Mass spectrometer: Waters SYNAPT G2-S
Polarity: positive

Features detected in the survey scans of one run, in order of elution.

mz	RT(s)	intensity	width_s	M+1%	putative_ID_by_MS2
453.171	386	3.3e3	22	-
293.136	386	2.9e3	37	-
277.142	386	2.6e3	36	-
249.110	386	2.5e3	22	-
529.260	391	7.4e3	20	-
507.254	391	6.7e3	17	-
547.250	391	6.2e3	17	-
412.283	391	4.8e3	25	-
506.243	391	3.5e3	25	-
437.177	391	3.1e3	24	-
233.153	391	2.0e3	42	-
177.091	391	2.0e3	22	-
465.171	394	5.4e3	29	-
314.233	399	2.9e5	15	16
255.159	399	1.0e4	15	-
433.182	399	6.7e3	12	-
411.162	399	3.9e3	20	-
295.152	399	2.3e3	24	-
450.214	399	2.2e3	12	-
338.232	403	1.5e4	12	-
451.193	403	6.4e3	17	23
199.021	406	3.7e4	15	-
533.271	406	1.0e4	15	29
219.174	406	7.9e3	15	-
391.136	406	7.5e3	15	-
357.278	406	6.8e3	20	-
217.032	406	6.5e3	15	-
355.263	406	6.1e3	20	-
591.313	406	6.0e3	20	-
172.976	406	5.0e3	24	-
519.256	406	4.3e3	15	-
435.198	406	4.2e3	15	-
589.296	406	4.0e3	12	-
232.996	406	3.4e3	24	-
431.167	406	3.2e3	45	-
384.274	406	2.8e3	29	-
373.273	406	2.4e3	41	-
141.019	406	2.2e3	42	-
299.236	406	2.0e3	37	-
147.117	406	2.0e3	49	-
281.226	406	1.9e3	20	-
535.286	411	6.8e4	13	-	C27H44NaO9+
257.226	411	2.7e4	20	-
441.209	411	1.6e4	17	-
283.242	411	6.5e3	20	-
369.152	411	3.3e3	24	-
457.176	411	3.0e3	17	-
265.178	411	2.2e3	24	-
323.183	411	2.0e3	33	-
467.151	415	4.3e4	12	-
261.110	415	1.3e4	20	-
340.248	415	3.7e3	17	-
487.230	415	2.1e3	17	-
489.244	419	7.8e4	21	-
255.211	419	3.6e4	17	-	C19H27+
437.213	419	2.6e4	17	-
273.221	419	1.1e4	25	-
413.178	419	5.9e3	17	-
251.128	419	4.4e3	17	-
479.224	419	3.3e3	17	-
393.152	419	3.1e3	17	-
215.180	419	2.4e3	13	-
145.101	419	2.3e3	62	-
199.148	419	2.2e3	25	-
173.132	419	2.2e3	20	-
353.247	423	8.6e3	37	-
511.250	423	3.1e3	40	-
414.299	428	2.7e4	12	28
513.265	431	5.9e3	16	-
250.178	431	4.7e3	12	-
373.273	431	4.4e3	20	-
443.224	431	2.8e3	20	-
240.232	439	3.7e4	20	-
271.187	439	5.6e3	13	-
419.202	439	3.3e3	13	-
203.180	439	2.5e3	16	-
288.290	443	5.4e4	13	-
437.213	443	2.5e4	16	-
459.195	443	2.3e3	13	-
350.255	451	2.3e3	48	-
251.128	456	4.0e3	15	-
350.254	456	3.8e3	33	27
316.321	463	5.2e4	15	-
272.294	463	2.7e3	12	-
285.204	476	6.0e3	21	-
139.988	476	2.8e3	183	-
337.104	479	8.6e3	12	-
307.188	484	5.4e3	20	-
359.239	487	3.4e4	16	16
241.177	491	1.1e4	20	-
263.199	512	2.3e3	25	-
365.136	515	8.4e4	12	19
335.219	515	3.1e3	17	26
335.126	519	2.7e5	12	-
351.099	519	2.8e4	12	-
313.235	519	8.9e3	15	-
149.024	519	3.8e3	15	-
269.209	519	3.3e3	15	-
654.383	519	2.3e3	15	-
301.141	524	3.7e4	13	17
566.329	524	2.6e3	17	-
551.992	524	2.6e3	17	-
279.194	524	2.0e3	24	19
639.379	527	1.6e4	13	-
617.367	527	1.0e4	17	-
683.407	527	9.3e3	13	-
636.902	527	8.6e3	24	-
277.214	527	2.2e3	17	-
485.289	532	1.1e4	17	-
529.315	532	6.9e3	17	-
573.341	532	2.0e3	17	-
727.458	535	6.7e3	20	-
283.224	535	3.6e3	17	-
313.213	540	1.0e4	15	-
639.407	540	5.8e3	20	31
463.302	540	5.1e3	12	-
419.276	540	3.7e3	12	-
327.250	540	2.5e3	20	-
331.224	544	6.7e3	12	-
375.250	544	5.4e3	17	-
350.266	544	4.5e3	12	-
291.229	544	2.1e3	20	-
309.203	547	3.3e4	15	-
363.250	547	4.9e3	15	-
297.240	552	2.6e4	13	16
341.266	552	1.1e4	20	20
228.232	552	2.7e3	25	-
487.359	552	2.3e3	20	27
517.369	555	3.5e3	16	-
184.889	560	3.3e3	84	15
385.291	560	2.6e3	16	-
362.926	564	2.0e3	136	-
311.256	568	5.8e4	20	18
158.964	568	2.5e3	182	-
355.281	572	1.7e4	20	22
170.097	572	6.2e3	142	-
256.264	572	5.6e3	25	-
399.307	575	7.3e3	15	23
443.333	575	5.0e3	36	24
337.235	575	4.6e3	15	20
250.178	583	3.1e3	12	-
325.271	588	1.2e4	12	16
369.297	588	3.4e3	16	18
217.105	596	6.0e3	265	-
215.125	596	3.3e3	261	-
550.627	600	3.8e3	16	39
301.211	600	3.1e3	28	-
173.079	603	1.0e4	261	-
363.250	608	3.3e3	32	-
125.083	608	2.2e3	261	-
226.952	624	4.2e3	182	5
413.266	635	3.9e4	16	21
429.238	635	2.1e3	16	-
393.296	639	6.8e3	16	-
338.342	651	4.6e3	15	-
311.127	651	2.3e3	20	-
441.297	666	7.2e3	24	25
610.182	730	4.6e3	16	57
521.379	749	3.4e3	16	-
684.201	749	2.4e3	24	53
685.434	769	6.3e3	15	44
467.204	774	4.7e3	23	21
229.141	793	4.7e3	258	-
371.162	793	4.7e3	20	23
216.923	793	3.6e3	20	-
827.707	793	3.2e3	56	55
273.167	793	2.3e3	270	-
103.956	793	2.2e3	36	-
226.952	797	1.4e4	12	-
158.964	797	7.2e3	23	-
122.096	797	5.3e3	15	-
362.926	797	5.2e3	12	-
430.913	797	4.7e3	12	-
242.925	797	3.2e3	12	-
420.884	797	3.1e3	12	-
352.897	797	2.8e3	12	-
841.723	797	2.6e3	60	-
816.711	797	2.2e3	119	-
339.157	797	2.0e3	12	-
831.681	797	2.0e3	23	-
124.087	801	2.2e4	23	-
118.086	801	9.0e3	17	-
230.141	801	8.4e3	15	-
140.068	801	6.4e3	28	-
271.166	801	3.2e3	12	-
148.087	801	2.2e3	20	-
115.964	805	1.1e4	12	-
125.986	805	8.7e3	12	-
117.959	805	4.9e3	12	-
112.967	805	2.5e3	12	-
102.954	805	2.3e3	12	-
101.950	810	4.6e3	16	-
133.929	810	4.5e3	16	-
131.930	810	4.2e3	13	-
142.977	810	2.8e3	20	-
108.961	810	2.1e3	20	-
113.964	821	1.6e4	44	6
141.959	825	3.0e3	39	-
117.935	829	2.3e3	47	-
137.988	833	9.5e3	47	8
